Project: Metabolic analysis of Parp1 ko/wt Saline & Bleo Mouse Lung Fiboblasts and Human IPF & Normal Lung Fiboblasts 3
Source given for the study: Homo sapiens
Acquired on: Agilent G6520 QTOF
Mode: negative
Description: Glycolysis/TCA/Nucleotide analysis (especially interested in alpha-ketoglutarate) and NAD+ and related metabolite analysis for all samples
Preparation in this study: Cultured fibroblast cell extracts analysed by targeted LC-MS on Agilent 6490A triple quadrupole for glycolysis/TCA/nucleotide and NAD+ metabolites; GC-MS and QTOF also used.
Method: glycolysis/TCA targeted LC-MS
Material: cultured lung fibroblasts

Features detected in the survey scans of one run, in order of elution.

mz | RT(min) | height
250.038 | 27.54 | 6.3e2
195.812 | 27.54 | 5.0e2
279.232 | 27.54 | 4.9e2
143.106 | 27.56 | 1.1e3
1005.968 | 27.56 | 9.2e2
305.022 | 27.56 | 8.7e2
156.947 | 27.56 | 6.8e2
271.226 | 27.56 | 6.2e2
209.070 | 27.56 | 6.1e2
225.076 | 27.56 | 6.0e2
257.237 | 27.56 | 5.2e2
989.016 | 27.56 | 5.2e2
150.937 | 27.56 | 4.9e2
121.032 | 27.58 | 8.8e2
258.918 | 27.59 | 9.3e2
271.222 | 27.59 | 6.0e2
309.175 | 27.59 | 5.5e2
219.842 | 27.61 | 7.4e2
195.033 | 27.61 | 6.6e2
249.157 | 27.61 | 5.8e2
223.018 | 27.63 | 6.7e2
250.981 | 27.63 | 6.0e2
153.870 | 27.63 | 5.3e2
978.972 | 27.66 | 7.5e2
177.040 | 27.66 | 6.6e2
345.013 | 27.66 | 5.3e2
191.020 | 27.68 | 7.1e2
417.074 | 27.68 | 6.8e2
309.170 | 27.68 | 5.3e2
515.287 | 27.69 | 5.7e2
255.819 | 27.71 | 1.0e3
345.090 | 27.71 | 8.7e2
489.276 | 27.71 | 7.6e2
153.866 | 27.71 | 6.7e2
433.291 | 27.71 | 5.8e2
236.172 | 27.71 | 5.8e2
856.974 | 27.71 | 5.7e2
351.217 | 27.71 | 4.9e2
195.031 | 27.73 | 7.8e2
501.261 | 27.73 | 5.3e2
336.897 | 27.73 | 5.1e2
276.049 | 27.74 | 6.8e2
183.003 | 27.74 | 5.7e2
417.068 | 27.74 | 5.3e2
257.817 | 27.76 | 1.1e3
219.846 | 27.76 | 6.0e2
279.164 | 27.76 | 5.3e2
271.084 | 27.77 | 7.3e2
209.066 | 27.77 | 7.2e2
292.894 | 27.77 | 6.0e2
155.947 | 27.77 | 5.5e2
325.188 | 27.77 | 5.0e2
1036.046 | 27.77 | 4.9e2
271.221 | 27.77 | 4.8e2
325.019 | 27.79 | 9.1e2
339.031 | 27.79 | 8.4e2
255.822 | 27.81 | 9.5e2
211.065 | 27.81 | 6.6e2
728.990 | 27.81 | 6.3e2
197.806 | 27.81 | 5.1e2
312.174 | 27.82 | 7.8e2
174.060 | 27.82 | 7.0e2
250.037 | 27.82 | 6.1e2
176.896 | 27.84 | 9.1e2
195.907 | 27.84 | 7.2e2
253.018 | 27.84 | 5.0e2
199.167 | 27.86 | 8.6e2
345.085 | 27.87 | 9.6e2
529.281 | 27.87 | 6.6e2
312.905 | 27.87 | 6.0e2
663.351 | 27.89 | 6.4e2
155.943 | 27.89 | 5.7e2
347.087 | 27.89 | 5.2e2
581.960 | 27.91 | 1.1e3
192.070 | 27.91 | 7.0e2
234.922 | 27.91 | 7.0e2
195.902 | 27.91 | 6.5e2
292.890 | 27.91 | 6.4e2
472.245 | 27.91 | 6.0e2
270.936 | 27.91 | 5.6e2
113.020 | 27.91 | 5.4e2
209.937 | 27.92 | 8.3e2
129.090 | 27.92 | 7.1e2
196.902 | 27.92 | 6.1e2
132.897 | 27.92 | 5.2e2
209.933 | 27.94 | 8.4e2
330.914 | 27.94 | 5.0e2
177.039 | 27.96 | 8.0e2
709.937 | 27.96 | 6.0e2
1046.006 | 27.97 | 6.4e2
978.971 | 27.97 | 5.0e2
155.947 | 27.99 | 8.6e2
501.256 | 27.99 | 5.0e2
174.957 | 28.01 | 1.0e3
249.159 | 28.01 | 6.3e2
444.235 | 28.01 | 5.8e2
262.062 | 28.02 | 7.3e2
388.126 | 28.02 | 5.7e2
330.920 | 28.02 | 5.6e2
897.020 | 28.02 | 5.2e2
132.900 | 28.04 | 7.6e2
312.170 | 28.06 | 7.7e2
297.154 | 28.07 | 1.0e3
152.931 | 28.07 | 5.6e2
422.105 | 28.07 | 5.0e2
156.945 | 28.09 | 5.6e2
1036.056 | 28.09 | 5.2e2
250.040 | 28.11 | 5.7e2
347.006 | 28.12 | 7.9e2
130.087 | 28.12 | 7.6e2
388.134 | 28.12 | 6.6e2
223.019 | 28.12 | 6.6e2
151.049 | 28.12 | 5.5e2
423.091 | 28.14 | 8.6e2
234.919 | 28.14 | 6.8e2
310.898 | 28.14 | 5.0e2
258.921 | 28.16 | 1.0e3
195.030 | 28.16 | 8.7e2
257.818 | 28.16 | 6.9e2
316.063 | 28.16 | 5.2e2
345.089 | 28.17 | 9.7e2
487.284 | 28.17 | 7.6e2
211.063 | 28.17 | 6.5e2
269.242 | 28.17 | 6.2e2
325.186 | 28.17 | 5.6e2
472.251 | 28.17 | 4.9e2
255.823 | 28.19 | 8.9e2
271.156 | 28.21 | 9.4e2
270.938 | 28.21 | 7.1e2
191.018 | 28.21 | 5.2e2
176.988 | 28.21 | 5.1e2
297.152 | 28.22 | 1.0e3
1007.998 | 28.22 | 9.8e2
309.178 | 28.22 | 5.5e2
663.352 | 28.22 | 5.5e2
501.265 | 28.22 | 4.9e2
195.035 | 28.24 | 8.0e2
271.224 | 28.24 | 7.0e2
417.076 | 28.24 | 6.1e2
151.054 | 28.24 | 5.2e2
177.041 | 28.26 | 9.6e2
1046.003 | 28.26 | 7.6e2
330.919 | 28.26 | 6.0e2
271.083 | 28.27 | 9.8e2
286.102 | 28.27 | 5.4e2
155.946 | 28.29 | 6.8e2
187.096 | 28.29 | 6.4e2
113.022 | 28.29 | 5.2e2
143.070 | 28.29 | 4.9e2
176.893 | 28.31 | 9.4e2
305.019 | 28.32 | 9.8e2
351.222 | 28.32 | 6.6e2
489.275 | 28.34 | 4.9e2
150.932 | 28.36 | 5.6e2
709.944 | 28.36 | 5.3e2
219.845 | 28.36 | 5.0e2
982.299 | 28.37 | 6.2e2
176.987 | 28.39 | 6.4e2
191.021 | 28.40 | 6.1e2
176.896 | 28.42 | 8.3e2
330.918 | 28.42 | 5.5e2
271.157 | 28.44 | 8.6e2
209.067 | 28.44 | 7.6e2
242.219 | 28.44 | 6.8e2
196.903 | 28.44 | 6.6e2
450.105 | 28.44 | 4.9e2
115.074 | 28.45 | 1.1e3
195.905 | 28.45 | 1.1e3
796.023 | 28.45 | 5.0e2
174.990 | 28.47 | 7.9e2
364.888 | 28.47 | 5.2e2
635.351 | 28.47 | 5.0e2
417.072 | 28.49 | 9.8e2
191.017 | 28.49 | 7.5e2
177.042 | 28.49 | 6.9e2
174.060 | 28.49 | 6.0e2
336.894 | 28.49 | 4.9e2
209.933 | 28.50 | 6.8e2
279.163 | 28.50 | 5.8e2
325.021 | 28.54 | 8.4e2
292.887 | 28.54 | 5.2e2
250.040 | 28.55 | 7.5e2
225.081 | 28.55 | 5.4e2
156.943 | 28.55 | 5.3e2
277.048 | 28.55 | 4.8e2
339.027 | 28.57 | 6.7e2
481.962 | 28.57 | 6.0e2
192.070 | 28.57 | 5.5e2
191.019 | 28.57 | 4.9e2
132.996 | 28.57 | 4.9e2
603.957 | 28.59 | 1.1e3
469.944 | 28.59 | 9.3e2
975.998 | 28.59 | 9.1e2
593.976 | 28.59 | 8.8e2
969.003 | 28.59 | 8.7e2
709.936 | 28.59 | 8.2e2
305.247 | 28.59 | 8.0e2
725.517 | 28.59 | 7.5e2
909.990 | 28.59 | 7.2e2
994.027 | 28.59 | 7.1e2
